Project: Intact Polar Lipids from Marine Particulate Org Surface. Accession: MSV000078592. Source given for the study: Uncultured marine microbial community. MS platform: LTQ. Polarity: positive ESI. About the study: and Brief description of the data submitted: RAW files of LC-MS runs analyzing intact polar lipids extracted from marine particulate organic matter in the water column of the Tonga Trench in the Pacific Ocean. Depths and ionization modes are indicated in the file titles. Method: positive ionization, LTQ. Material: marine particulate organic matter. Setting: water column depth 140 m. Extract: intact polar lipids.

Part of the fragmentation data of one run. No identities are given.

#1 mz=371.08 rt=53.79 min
Mz = [116.884, 133.065, 177.065, 194.983, 237.067, 268.910, 282.992, 295.029, 311.052, 328.930, 353.024]
rel = [23, 51, 40, 220, 26, 41, 27, 52, 192, 999, 113]

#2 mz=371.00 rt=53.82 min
Mz = [116.936, 194.971, 203.034, 234.924, 237.147, 252.857, 269.005, 286.910, 294.957, 311.014, 328.943, 330.058, 352.993]
rel = [40, 388, 29, 39, 29, 35, 72, 27, 119, 266, 999, 24, 264]

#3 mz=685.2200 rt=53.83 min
Mz = [221.081, 267.027, 325.006, 341.063, 342.012, 355.042, 356.099, 429.005, 430.010, 431.131, 628.920, 629.975, 630.965, 667.049]
rel = [29, 46, 30, 450, 118, 232, 54, 999, 346, 48, 55, 56, 109, 48]

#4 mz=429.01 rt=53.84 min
Mz = [341.014, 341.992, 359.741]
rel = [999, 210, 22]

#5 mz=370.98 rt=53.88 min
Mz = [133.060, 176.969, 194.898, 221.182, 265.206, 283.167, 287.016, 305.213, 309.184, 311.038, 327.024, 328.905, 353.136, 354.016]
rel = [999, 640, 326, 230, 253, 248, 76, 63, 88, 161, 264, 984, 463, 62]

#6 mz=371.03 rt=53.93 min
Mz = [116.866, 160.927, 194.972, 237.021, 268.994, 295.038, 310.999, 329.027, 353.039]
rel = [22, 20, 270, 25, 72, 101, 213, 999, 150]

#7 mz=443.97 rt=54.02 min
Mz = [249.120, 306.952, 308.979, 369.798, 383.017, 383.954, 385.048, 387.351, 396.996, 397.959, 399.036, 424.500, 426.329, 427.284]
rel = [439, 359, 270, 248, 976, 334, 233, 208, 241, 249, 204, 217, 679, 999]

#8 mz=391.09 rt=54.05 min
Mz = [113.002, 148.950, 166.911, 260.013, 260.798, 279.065, 371.995]
rel = [72, 999, 256, 28, 93, 391, 127]

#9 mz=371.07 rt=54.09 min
Mz = [116.919, 194.974, 203.034, 234.999, 236.964, 252.848, 269.004, 286.959, 295.005, 310.995, 314.208, 328.947, 330.095, 352.962]
rel = [31, 352, 30, 23, 23, 30, 68, 27, 119, 255, 26, 999, 22, 271]

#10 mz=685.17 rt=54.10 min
Mz = [266.992, 281.012, 324.972, 341.018, 342.020, 343.052, 355.081, 356.035, 429.019, 430.025, 431.108, 628.940, 630.025, 630.951]
rel = [72, 31, 33, 443, 112, 36, 206, 67, 999, 345, 73, 31, 38, 69]

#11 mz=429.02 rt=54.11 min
Mz = [340.995, 342.002, 358.655, 359.754]
rel = [999, 212, 128, 20]

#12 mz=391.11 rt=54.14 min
Mz = [112.979, 148.944, 166.906, 260.063, 260.766, 279.042, 371.985]
rel = [72, 999, 249, 35, 90, 389, 103]

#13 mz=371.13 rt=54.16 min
Mz = [133.069, 177.100, 195.057, 221.179, 265.045, 283.152, 309.273, 310.915, 324.955, 327.166, 329.098, 336.257, 352.169, 352.962]
rel = [999, 756, 295, 113, 244, 426, 147, 242, 44, 631, 414, 82, 99, 272]

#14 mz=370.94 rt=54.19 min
Mz = [116.939, 194.983, 203.030, 234.945, 237.072, 252.858, 268.926, 286.998, 295.023, 311.006, 314.157, 324.328, 328.967, 352.995]
rel = [39, 375, 25, 20, 23, 27, 81, 24, 117, 262, 23, 44, 999, 267]

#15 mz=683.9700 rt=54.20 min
Mz = [266.987, 325.046, 341.024, 355.068, 358.685, 429.002, 430.093, 488.938, 627.034, 628.927, 630.000, 664.818, 665.431, 666.360]
rel = [45, 39, 425, 190, 55, 999, 47, 31, 55, 96, 31, 43, 223, 121]

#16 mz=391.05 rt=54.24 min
Mz = [113.023, 148.949, 166.991, 279.031, 371.954]
rel = [64, 999, 277, 352, 76]

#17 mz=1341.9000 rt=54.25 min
Mz = [404.685, 743.808, 1025.689, 1041.966, 1219.197, 1273.637, 1278.427, 1295.494, 1298.454, 1301.022, 1304.886, 1312.819, 1323.443, 1332.196]
rel = [243, 265, 357, 260, 262, 999, 523, 616, 445, 224, 846, 425, 354, 261]

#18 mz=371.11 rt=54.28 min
Mz = [133.064, 176.995, 195.046, 221.113, 239.151, 265.152, 268.987, 283.175, 295.063, 310.944, 327.238, 328.901, 351.006, 353.081]
rel = [462, 315, 253, 110, 62, 75, 36, 194, 58, 147, 161, 999, 65, 292]

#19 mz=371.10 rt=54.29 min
Mz = [116.870, 195.050, 203.039, 252.869, 268.797, 287.030, 294.989, 310.948, 314.231, 325.357, 328.973, 330.060, 352.359, 353.035]
rel = [30, 389, 28, 28, 83, 35, 116, 274, 33, 24, 999, 24, 37, 273]

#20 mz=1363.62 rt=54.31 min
Mz = [1169.089, 1229.584, 1266.118, 1270.716, 1316.612, 1322.995, 1324.079, 1325.422, 1332.457, 1338.906, 1344.250, 1345.283, 1347.796, 1351.098]
rel = [716, 451, 592, 600, 819, 935, 999, 396, 950, 481, 434, 384, 528, 560]

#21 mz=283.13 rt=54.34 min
Mz = [88.959, 133.022, 177.003, 195.082, 221.077, 239.186, 265.214]
rel = [572, 999, 828, 202, 81, 151, 153]

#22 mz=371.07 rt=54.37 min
Mz = [132.960, 177.081, 194.956, 221.071, 265.124, 268.955, 276.963, 283.150, 295.015, 311.001, 315.217, 327.108, 329.039, 353.029]
rel = [366, 352, 138, 83, 113, 43, 40, 127, 50, 195, 48, 162, 999, 147]

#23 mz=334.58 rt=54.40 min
Mz = [214.759, 220.911, 261.031, 266.863, 273.024, 274.035, 274.945, 287.966, 288.900, 292.740, 299.178, 315.086, 316.150, 317.094]
rel = [99, 154, 95, 108, 620, 999, 577, 57, 105, 119, 56, 116, 228, 664]

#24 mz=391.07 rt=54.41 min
Mz = [113.024, 148.931, 166.924, 279.076, 372.002]
rel = [68, 999, 263, 380, 67]

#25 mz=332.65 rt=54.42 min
Mz = [214.189, 240.203, 241.224, 269.028, 272.002, 272.979, 285.923, 287.055, 289.190, 290.821, 296.857, 313.215, 314.316, 315.020]
rel = [49, 504, 117, 60, 540, 971, 62, 52, 54, 132, 73, 83, 279, 999]

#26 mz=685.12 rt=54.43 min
Mz = [266.944, 281.005, 324.971, 341.002, 342.008, 342.980, 355.038, 356.039, 358.668, 428.990, 429.991, 431.000, 444.928, 548.872]
rel = [58, 29, 31, 415, 119, 27, 210, 50, 46, 999, 336, 56, 28, 22]

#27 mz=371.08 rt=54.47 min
Mz = [133.094, 177.005, 194.923, 221.108, 265.133, 268.965, 283.175, 310.910, 315.203, 327.138, 329.092, 350.945, 352.188, 352.969]
rel = [828, 574, 216, 213, 164, 75, 347, 196, 129, 365, 999, 278, 107, 325]

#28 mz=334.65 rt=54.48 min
Mz = [214.821, 220.919, 241.241, 261.027, 266.992, 273.058, 274.056, 274.818, 288.942, 291.020, 292.223, 299.092, 316.361, 317.054]
rel = [116, 122, 66, 64, 60, 469, 809, 999, 73, 59, 163, 75, 188, 477]

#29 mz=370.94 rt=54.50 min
Mz = [116.929, 195.025, 252.932, 268.953, 286.930, 295.044, 311.046, 314.192, 324.312, 325.291, 328.948, 330.044, 353.025, 354.041]
rel = [40, 440, 31, 95, 32, 121, 282, 54, 107, 36, 999, 46, 281, 33]

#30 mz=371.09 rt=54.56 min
Mz = [132.987, 177.060, 195.073, 221.108, 239.281, 265.078, 283.143, 310.883, 324.920, 327.154, 328.905, 351.053, 352.109, 353.091]
rel = [999, 732, 91, 218, 56, 203, 459, 144, 61, 456, 376, 53, 91, 330]

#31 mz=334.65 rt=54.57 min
Mz = [214.876, 220.861, 241.216, 261.020, 266.932, 272.994, 274.112, 274.811, 288.905, 299.097, 315.259, 316.332, 317.073, 318.074]
rel = [95, 99, 83, 40, 57, 416, 645, 999, 57, 63, 37, 138, 380, 41]

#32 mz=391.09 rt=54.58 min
Mz = [112.991, 148.967, 167.004, 259.717, 260.728, 278.968, 371.952]
rel = [65, 999, 250, 23, 114, 367, 44]

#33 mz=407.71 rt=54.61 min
Mz = [195.015, 220.907, 292.933, 295.003, 346.842, 347.933, 351.208, 360.810, 363.321, 364.333, 365.112, 389.076, 390.172, 391.146]
rel = [361, 74, 49, 85, 999, 122, 135, 102, 59, 76, 48, 228, 132, 74]

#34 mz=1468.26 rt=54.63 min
Mz = [1299.147, 1337.803, 1382.150, 1385.092, 1411.661, 1426.941, 1428.280, 1429.573, 1433.815, 1434.935, 1435.827, 1440.910, 1444.902, 1449.551]
rel = [349, 479, 910, 999, 265, 272, 297, 855, 375, 337, 279, 607, 444, 429]

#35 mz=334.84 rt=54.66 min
Mz = [214.911, 220.911, 272.968, 274.059, 274.760, 288.960, 317.066, 318.075]
rel = [31, 22, 31, 173, 999, 21, 101, 21]

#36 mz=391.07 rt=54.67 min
Mz = [112.948, 148.919, 166.992, 279.014, 371.957]
rel = [66, 999, 265, 400, 39]

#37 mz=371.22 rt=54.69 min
Mz = [133.021, 176.973, 194.991, 221.052, 260.987, 265.029, 283.082, 309.001, 315.136, 327.222, 329.099, 350.860, 353.119, 369.049]
rel = [999, 815, 45, 321, 52, 243, 294, 87, 82, 268, 131, 90, 278, 42]

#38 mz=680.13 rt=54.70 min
Mz = [542.763, 584.890, 610.725, 623.250, 663.305]
rel = [124, 26, 105, 30, 999]

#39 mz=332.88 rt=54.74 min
Mz = [240.191, 241.293, 256.828, 271.886, 272.887, 287.047, 290.040, 290.889, 296.730, 314.292, 315.036, 316.163]
rel = [196, 46, 22, 181, 999, 44, 55, 48, 40, 154, 451, 64]

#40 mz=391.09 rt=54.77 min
Mz = [112.956, 148.926, 166.966, 259.911, 278.984, 372.063]
rel = [65, 999, 271, 31, 367, 28]

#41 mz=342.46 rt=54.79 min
Mz = [240.178, 243.131, 280.997, 282.122, 282.922, 295.037, 296.124, 297.081, 299.051, 323.038, 324.311, 325.129, 326.121, 326.992]
rel = [34, 51, 34, 172, 999, 36, 66, 42, 51, 52, 108, 288, 72, 75]

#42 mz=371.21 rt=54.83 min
Mz = [133.115, 175.145, 177.103, 221.159, 238.907, 259.146, 265.119, 283.170, 284.109, 327.199, 329.102, 351.048, 351.994, 353.000]
rel = [999, 90, 941, 296, 82, 58, 458, 506, 56, 550, 202, 143, 76, 426]

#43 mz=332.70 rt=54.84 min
Mz = [240.278, 255.083, 271.811, 272.970, 285.750, 286.941, 289.330, 290.275, 290.968, 297.236, 313.210, 314.286, 315.054, 316.080]
rel = [384, 50, 580, 999, 57, 85, 95, 67, 64, 57, 42, 274, 837, 65]

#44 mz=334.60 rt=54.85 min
Mz = [214.910, 220.882, 241.101, 261.010, 273.030, 274.056, 274.810, 287.704, 288.858, 292.868, 315.162, 316.164, 317.047, 318.147]
rel = [159, 146, 86, 81, 451, 499, 999, 81, 114, 56, 97, 111, 447, 57]

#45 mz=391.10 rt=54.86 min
Mz = [113.004, 148.958, 166.923, 278.957, 371.976]
rel = [72, 999, 250, 380, 34]

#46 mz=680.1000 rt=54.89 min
Mz = [542.705, 544.824, 584.841, 610.775, 612.893, 623.137, 634.505, 661.474, 663.298]
rel = [180, 25, 29, 127, 22, 30, 21, 28, 999]

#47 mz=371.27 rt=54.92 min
Mz = [133.022, 177.099, 194.944, 221.138, 265.026, 283.227, 309.029, 315.298, 327.249, 328.977, 350.869, 351.982, 352.999, 354.081]
rel = [999, 831, 96, 299, 225, 394, 123, 95, 415, 132, 106, 73, 239, 102]

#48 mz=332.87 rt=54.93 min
Mz = [240.241, 241.215, 255.049, 271.784, 272.889, 273.810, 285.908, 287.085, 297.066, 314.258, 315.010, 316.111]
rel = [286, 63, 30, 264, 999, 29, 26, 62, 50, 99, 492, 72]

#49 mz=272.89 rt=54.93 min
Mz = [141.058, 178.931, 197.781, 213.004, 214.197, 227.833, 228.874, 230.994]
rel = [30, 69, 103, 999, 34, 204, 20, 210]

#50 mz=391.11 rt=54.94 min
Mz = [113.015, 148.966, 166.897, 278.955, 372.008]
rel = [70, 999, 248, 384, 29]

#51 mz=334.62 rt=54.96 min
Mz = [214.917, 220.929, 241.189, 266.940, 273.096, 274.133, 274.811, 289.029, 291.120, 292.090, 299.023, 315.114, 316.151, 317.127]
rel = [156, 145, 100, 66, 594, 668, 999, 84, 78, 98, 97, 93, 152, 492]

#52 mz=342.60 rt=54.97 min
Mz = [240.256, 243.072, 280.899, 282.140, 282.869, 296.173, 299.821, 323.318, 324.248, 325.170, 326.049, 327.028]
rel = [21, 50, 22, 117, 999, 62, 49, 35, 48, 182, 72, 57]

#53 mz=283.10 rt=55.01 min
Mz = [88.968, 133.067, 177.006, 195.044, 221.135, 239.051, 247.197, 265.139]
rel = [644, 999, 909, 234, 74, 166, 20, 155]

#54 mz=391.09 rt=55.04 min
Mz = [113.031, 148.959, 166.981, 278.971, 371.971]
rel = [71, 999, 259, 397, 32]

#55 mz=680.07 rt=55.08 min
Mz = [542.802, 584.809, 610.787, 623.169, 661.458, 663.331]
rel = [142, 39, 108, 49, 28, 999]

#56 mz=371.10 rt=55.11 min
Mz = [132.997, 177.017, 195.070, 221.026, 264.996, 283.135, 309.277, 310.926, 315.269, 327.253, 328.990, 351.109, 352.068, 353.119]
rel = [944, 999, 103, 260, 247, 360, 91, 47, 60, 268, 213, 86, 56, 302]

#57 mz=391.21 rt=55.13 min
Mz = [113.012, 148.927, 166.926, 278.948, 372.093]
rel = [75, 999, 277, 400, 30]

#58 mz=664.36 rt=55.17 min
Mz = [495.181, 496.283, 551.272, 552.332, 607.312, 608.307]
rel = [37, 28, 326, 322, 999, 887]

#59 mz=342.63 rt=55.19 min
Mz = [163.007, 242.996, 247.190, 281.090, 282.197, 282.846, 296.157, 297.147, 300.853, 306.996, 324.309, 325.085, 325.975, 327.059]
rel = [24, 46, 31, 40, 110, 999, 46, 31, 55, 25, 37, 204, 68, 22]

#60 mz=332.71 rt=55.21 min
Mz = [171.157, 240.215, 241.250, 271.300, 271.955, 273.061, 285.844, 286.957, 289.056, 289.854, 290.735, 297.198, 314.844, 316.065]
rel = [35, 343, 45, 58, 341, 619, 36, 44, 30, 52, 59, 33, 999, 52]

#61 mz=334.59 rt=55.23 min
Mz = [214.940, 220.985, 260.931, 266.970, 273.077, 273.983, 274.766, 289.052, 292.287, 292.999, 299.176, 315.061, 316.094, 317.027]
rel = [190, 192, 81, 69, 681, 696, 999, 88, 101, 68, 65, 70, 160, 664]

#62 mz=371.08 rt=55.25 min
Mz = [133.104, 177.095, 195.053, 219.160, 221.051, 265.150, 283.191, 295.128, 310.946, 315.321, 327.256, 328.962, 352.956, 368.985]
rel = [717, 776, 216, 55, 166, 186, 229, 76, 273, 60, 264, 999, 358, 54]

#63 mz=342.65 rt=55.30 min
Mz = [240.105, 243.116, 281.249, 282.200, 282.902, 296.106, 296.982, 299.171, 300.972, 306.991, 324.031, 325.042, 326.056, 327.024]
rel = [29, 49, 37, 138, 999, 43, 51, 32, 73, 32, 57, 200, 59, 43]

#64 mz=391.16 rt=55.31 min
Mz = [112.944, 149.028, 166.916, 259.900, 260.741, 278.978, 371.951]
rel = [65, 999, 277, 26, 105, 399, 31]

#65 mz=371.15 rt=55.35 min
Mz = [132.961, 177.108, 195.083, 221.158, 239.118, 265.060, 283.170, 309.113, 311.099, 315.046, 327.184, 328.977, 350.816, 353.129]
rel = [999, 776, 96, 152, 66, 240, 339, 77, 94, 67, 414, 363, 62, 254]

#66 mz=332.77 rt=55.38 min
Mz = [138.091, 149.041, 240.258, 270.906, 271.890, 272.922, 273.946, 285.948, 286.997, 290.302, 290.959, 297.104, 315.149, 316.111]
rel = [25, 26, 292, 30, 259, 999, 28, 26, 38, 38, 50, 37, 538, 33]

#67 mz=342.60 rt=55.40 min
Mz = [243.055, 280.966, 282.175, 282.840, 296.222, 297.112, 299.839, 300.714, 307.159, 323.402, 324.373, 325.150, 326.017, 327.071]
rel = [35, 39, 115, 999, 37, 25, 36, 53, 26, 41, 56, 184, 46, 53]

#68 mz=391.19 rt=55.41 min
Mz = [113.015, 148.944, 167.020, 259.858, 278.970, 372.002]
rel = [68, 999, 258, 21, 388, 24]

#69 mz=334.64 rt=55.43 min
Mz = [149.040, 214.820, 220.811, 240.230, 241.112, 261.034, 273.089, 273.970, 274.746, 288.911, 291.158, 292.228, 316.088, 317.021]
rel = [69, 136, 118, 48, 98, 76, 552, 446, 999, 66, 83, 147, 130, 414]

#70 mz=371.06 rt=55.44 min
Mz = [133.039, 177.092, 195.033, 220.922, 239.166, 265.112, 283.182, 311.045, 315.156, 327.201, 329.037, 351.959, 353.093, 368.855]
rel = [946, 878, 159, 154, 79, 404, 458, 222, 98, 314, 999, 53, 443, 60]

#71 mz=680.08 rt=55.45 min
Mz = [542.766, 610.703, 623.100, 661.211, 662.788, 663.464]
rel = [140, 102, 31, 33, 118, 999]

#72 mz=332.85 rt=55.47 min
Mz = [194.973, 214.067, 240.226, 268.918, 271.784, 272.885, 273.936, 285.975, 287.009, 289.766, 290.790, 314.324, 315.012, 315.973]
rel = [30, 33, 352, 35, 336, 999, 28, 26, 49, 76, 56, 225, 548, 60]

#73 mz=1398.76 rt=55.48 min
Mz = [797.828, 1102.390, 1104.725, 1215.376, 1323.323, 1325.554, 1337.437, 1358.218, 1362.146, 1370.139, 1371.955, 1375.468, 1378.741, 1381.338]
rel = [130, 141, 117, 112, 123, 429, 256, 394, 233, 999, 238, 119, 166, 215]

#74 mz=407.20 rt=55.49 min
Mz = [195.002, 212.040, 292.850, 295.035, 322.851, 346.786, 351.279, 360.875, 362.934, 364.040, 364.824, 388.009, 389.087, 390.202]
rel = [243, 38, 96, 41, 36, 999, 170, 136, 79, 58, 60, 89, 410, 71]

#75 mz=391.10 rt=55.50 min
Mz = [113.025, 148.978, 166.913, 278.975, 372.035]
rel = [77, 999, 277, 378, 33]

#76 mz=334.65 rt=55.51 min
Mz = [214.910, 220.960, 241.291, 261.013, 273.199, 274.200, 274.860, 289.062, 291.053, 292.235, 299.026, 315.164, 316.188, 317.080]
rel = [133, 126, 143, 77, 616, 915, 999, 69, 68, 160, 57, 66, 207, 531]

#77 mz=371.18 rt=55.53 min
Mz = [133.018, 177.100, 221.223, 239.255, 265.051, 268.919, 283.151, 310.727, 315.160, 327.208, 328.100, 329.026, 350.904, 352.893]
rel = [999, 816, 340, 82, 228, 42, 624, 65, 83, 450, 40, 233, 67, 400]

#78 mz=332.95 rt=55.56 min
Mz = [240.161, 271.845, 272.953, 287.003, 289.976, 290.737, 314.130, 315.005, 316.008]
rel = [156, 107, 999, 37, 49, 42, 55, 369, 58]

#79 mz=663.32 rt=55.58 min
Mz = [495.290, 551.226, 552.287, 607.294, 608.286]
rel = [37, 384, 45, 999, 107]

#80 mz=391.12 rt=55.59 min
Mz = [113.003, 148.977, 166.979, 278.982, 371.939]
rel = [61, 999, 271, 367, 44]

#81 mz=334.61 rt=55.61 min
Mz = [214.896, 220.838, 241.262, 260.897, 273.002, 273.938, 274.849, 288.946, 291.048, 291.916, 299.179, 315.119, 316.149, 317.093]
rel = [135, 176, 84, 96, 519, 636, 999, 104, 68, 82, 86, 99, 109, 492]

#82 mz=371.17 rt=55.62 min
Mz = [132.996, 177.061, 194.971, 220.996, 265.162, 283.082, 286.862, 308.958, 310.962, 315.093, 327.123, 328.979, 351.046, 353.145]
rel = [999, 927, 164, 255, 152, 358, 54, 59, 115, 124, 392, 341, 196, 200]

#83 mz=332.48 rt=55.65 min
Mz = [171.091, 194.965, 240.193, 241.266, 269.035, 271.180, 271.942, 272.960, 275.194, 287.064, 290.303, 313.100, 314.272, 315.048]
rel = [56, 200, 432, 76, 87, 168, 455, 677, 61, 110, 61, 216, 418, 999]

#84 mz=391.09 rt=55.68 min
Mz = [112.946, 148.908, 166.937, 259.880, 279.000, 371.942]
rel = [72, 999, 268, 26, 370, 41]

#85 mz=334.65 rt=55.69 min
Mz = [188.914, 215.025, 220.931, 241.151, 261.013, 266.973, 273.068, 273.991, 274.855, 276.007, 288.939, 298.746, 316.336, 317.078]
rel = [33, 87, 105, 84, 79, 62, 475, 582, 999, 41, 94, 76, 222, 387]

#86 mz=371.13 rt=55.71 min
Mz = [130.881, 133.106, 177.120, 195.078, 218.967, 221.097, 265.141, 283.221, 310.999, 315.222, 327.252, 328.964, 352.068, 353.172]
rel = [84, 979, 999, 229, 50, 309, 407, 400, 61, 103, 517, 561, 153, 396]

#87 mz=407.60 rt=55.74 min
Mz = [195.000, 293.015, 295.134, 336.366, 346.815, 347.990, 350.736, 351.365, 360.873, 364.424, 365.072, 388.235, 389.031, 390.131]
rel = [625, 130, 78, 48, 999, 58, 78, 209, 309, 153, 50, 49, 320, 151]

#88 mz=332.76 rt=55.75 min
Mz = [194.877, 240.177, 241.194, 255.198, 271.907, 272.926, 285.950, 286.977, 290.770, 296.289, 297.156, 314.263, 314.982, 315.992]
rel = [34, 263, 69, 33, 318, 999, 37, 37, 75, 31, 57, 195, 759, 88]

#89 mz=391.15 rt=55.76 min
Mz = [113.026, 148.946, 166.973, 278.948, 371.964]
rel = [64, 999, 259, 369, 36]

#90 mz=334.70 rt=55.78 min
Mz = [214.922, 220.956, 241.131, 261.056, 273.074, 274.106, 274.823, 289.051, 290.974, 292.223, 293.031, 315.236, 316.372, 317.099]
rel = [77, 91, 38, 64, 311, 467, 999, 54, 50, 102, 58, 50, 147, 353]

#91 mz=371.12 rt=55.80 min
Mz = [133.024, 174.990, 177.043, 195.009, 221.132, 265.137, 283.218, 309.198, 310.962, 327.220, 329.092, 350.946, 351.944, 353.052]
rel = [999, 71, 753, 145, 258, 227, 343, 118, 99, 370, 547, 67, 53, 187]
